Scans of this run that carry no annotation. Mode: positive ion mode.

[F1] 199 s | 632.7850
(101.0724 18)
(136.0844 22)
(175.1201 30)
(199.0736 20)
(202.0861 17)
(256.8220 18)
(264.0172 20)
(288.2039 39)
(344.1940 18)
(346.1181 17)
(380.7189 18)
(436.7253 19)
(445.7485 50)
(471.7450 19)
(477.2787 18)
(478.7557 23)
(492.2682 19)
(494.2548 22)
(519.7713 18)
(537.7651 100)
(538.2741 25)
(538.7664 23)
(546.7615 41)
(567.2490 18)
(582.2464 17)
(586.7539 44)
(587.2582 51)
(587.7480 20)

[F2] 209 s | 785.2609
(84.0827 10)
(127.0870 15)
(131.8947 11)
(156.0848 9)
(181.0725 11)
(185.0936 9)
(189.0879 9)
(226.1248 10)
(245.0886 14)
(255.0765 30)
(267.1203 10)
(311.1281 10)
(326.1470 48)
(327.1467 9)
(364.2224 10)
(402.1032 9)
(404.1246 100)
(405.1239 21)
(406.1188 21)
(450.1744 10)
(456.0265 10)
(481.7261 9)
(565.2993 10)
(574.2341 10)
(616.0799 10)
(705.9016 11)
(710.8856 13)
(762.8865 10)

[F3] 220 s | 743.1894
(155.0781 10)
(157.0983 11)
(160.0435 18)
(164.0493 10)
(185.0959 12)
(195.1134 11)
(201.1093 10)
(204.0065 20)
(226.1157 14)
(230.1067 10)
(323.1641 11)
(334.1554 10)
(337.0359 11)
(350.0893 10)
(363.0511 12)
(380.2345 10)
(394.0778 100)
(394.1468 14)
(395.0850 17)
(396.0859 12)
(412.0952 14)
(456.1582 11)
(480.2178 10)
(502.1791 10)
(533.1046 10)
(537.2828 12)
(553.1103 12)
(607.0886 10)

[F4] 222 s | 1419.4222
(350.1145 15)
(351.1188 4)
(372.0987 100)
(373.1013 19)
(374.0995 6)
(375.1024 4)
(721.2055 27)
(722.2114 12)
(723.2115 5)

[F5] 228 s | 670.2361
(162.0338 12)
(172.1283 14)
(191.8505 15)
(205.0439 14)
(205.9986 12)
(212.1409 15)
(213.0621 13)
(236.7397 14)
(250.7917 16)
(294.1279 12)
(298.1591 11)
(321.1312 100)
(322.1402 19)
(323.1317 13)
(326.1727 11)
(332.1777 12)
(337.0978 17)
(350.0749 20)
(354.1034 15)
(356.0925 11)
(358.1135 16)
(369.8817 11)
(372.0993 38)
(373.0948 17)
(406.8527 11)
(496.0324 14)
(497.9557 11)
(512.7695 12)

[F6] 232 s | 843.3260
(135.0041 10)
(157.0923 10)
(226.0721 12)
(226.1199 12)
(229.1549 100)
(230.1513 13)
(245.1388 12)
(257.1309 12)
(321.1314 22)
(323.1642 13)
(328.2190 10)
(361.9348 12)
(464.1324 10)
(523.9990 13)
(524.1354 11)
(562.0997 12)
(571.7601 10)
(579.1946 10)
(584.2817 10)
(617.5762 15)
(624.9689 12)
(644.0919 10)
(695.3940 11)
(698.2645 11)
(701.0881 10)
(739.1843 11)
(784.9965 13)
(840.4931 13)

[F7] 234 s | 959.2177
(179.0294 10)
(185.0910 16)
(189.1262 12)
(204.0890 9)
(211.1433 11)
(212.1526 10)
(223.0930 8)
(244.1313 12)
(269.1744 10)
(286.1758 100)
(286.2271 11)
(287.1780 35)
(288.1793 12)
(301.2739 10)
(366.1409 8)
(493.5565 12)
(498.3298 9)
(528.1936 10)
(645.3182 9)
(657.2399 9)
(665.1578 9)
(686.4107 21)
(687.4070 21)
(753.3467 9)
(782.9146 9)
(811.9071 10)
(871.2916 10)
(880.5991 14)

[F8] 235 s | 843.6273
(77.1083 13)
(140.9085 16)
(144.0620 14)
(168.0349 11)
(201.1234 16)
(217.2030 13)
(229.1545 100)
(230.1562 36)
(260.0718 13)
(303.1191 11)
(306.1272 15)
(321.1292 11)
(342.0836 14)
(349.1905 11)
(382.1278 12)
(459.9916 12)
(464.2221 15)
(471.7693 11)
(493.9584 11)
(508.2318 14)
(540.1388 15)
(624.3476 15)
(673.8143 13)
(683.2956 14)
(712.3705 11)
(717.8885 14)
(739.3245 13)
(843.6318 33)

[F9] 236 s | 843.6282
(138.0538 8)
(144.0645 9)
(198.0875 8)
(200.9290 8)
(212.1354 8)
(213.1499 9)
(229.1538 100)
(229.2184 11)
(230.1608 9)
(231.1547 9)
(249.0448 8)
(273.0862 8)
(283.1472 9)
(317.7447 10)
(321.1280 11)
(322.1324 8)
(335.1884 11)
(354.2086 13)
(424.8797 9)
(489.2779 11)
(634.3569 9)
(650.1452 10)
(670.8406 10)
(675.6996 9)
(687.3240 11)
(755.2908 9)
(840.4819 8)
(843.6374 18)

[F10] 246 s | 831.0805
(132.9882 18)
(204.0829 13)
(211.1422 26)
(226.1261 14)
(229.1760 11)
(231.1242 16)
(240.1347 16)
(285.1037 17)
(286.1755 100)
(286.2123 13)
(287.1740 14)
(373.2499 15)
(386.2461 12)
(416.1394 14)
(471.2339 11)
(498.3329 16)
(504.9401 13)
(554.8458 13)
(555.0894 16)
(582.0297 13)
(610.9000 20)
(660.8578 12)
(666.9838 11)
(690.0045 12)
(705.8802 11)
(722.1181 13)
(729.4094 15)
(799.7066 14)

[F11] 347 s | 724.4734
(86.0980 9)
(129.1062 7)
(135.0018 7)
(195.0855 6)
(201.9504 6)
(231.1029 6)
(239.2117 7)
(245.1264 6)
(267.0653 6)
(276.1497 7)
(293.2065 6)
(310.2728 13)
(311.2756 6)
(352.1837 6)
(397.1917 7)
(399.8864 7)
(410.8083 6)
(413.0071 7)
(437.0866 8)
(437.1942 100)
(438.1971 27)
(438.2469 8)
(439.2027 15)
(458.9054 7)
(500.8528 6)
(509.2964 6)
(568.2719 6)
(673.3503 7)

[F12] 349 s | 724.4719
(104.0558 6)
(120.0746 5)
(177.1167 5)
(187.0786 4)
(193.1220 4)
(199.9298 5)
(202.8241 4)
(234.8442 4)
(276.1627 4)
(303.1134 5)
(310.2741 14)
(316.7954 4)
(323.0711 4)
(348.3588 4)
(350.8752 4)
(375.9085 4)
(407.9041 5)
(419.7035 5)
(430.8786 4)
(437.1934 100)
(437.8524 6)
(438.1946 47)
(439.2015 8)
(442.2089 4)
(449.6811 5)
(535.0594 4)
(557.9971 5)
(663.4002 4)

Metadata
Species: Homo sapiens
Mass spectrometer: maXis
Method: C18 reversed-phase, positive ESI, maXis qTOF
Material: mouth rinse
Title: Cross Sectional CF Sputum Samples
Repository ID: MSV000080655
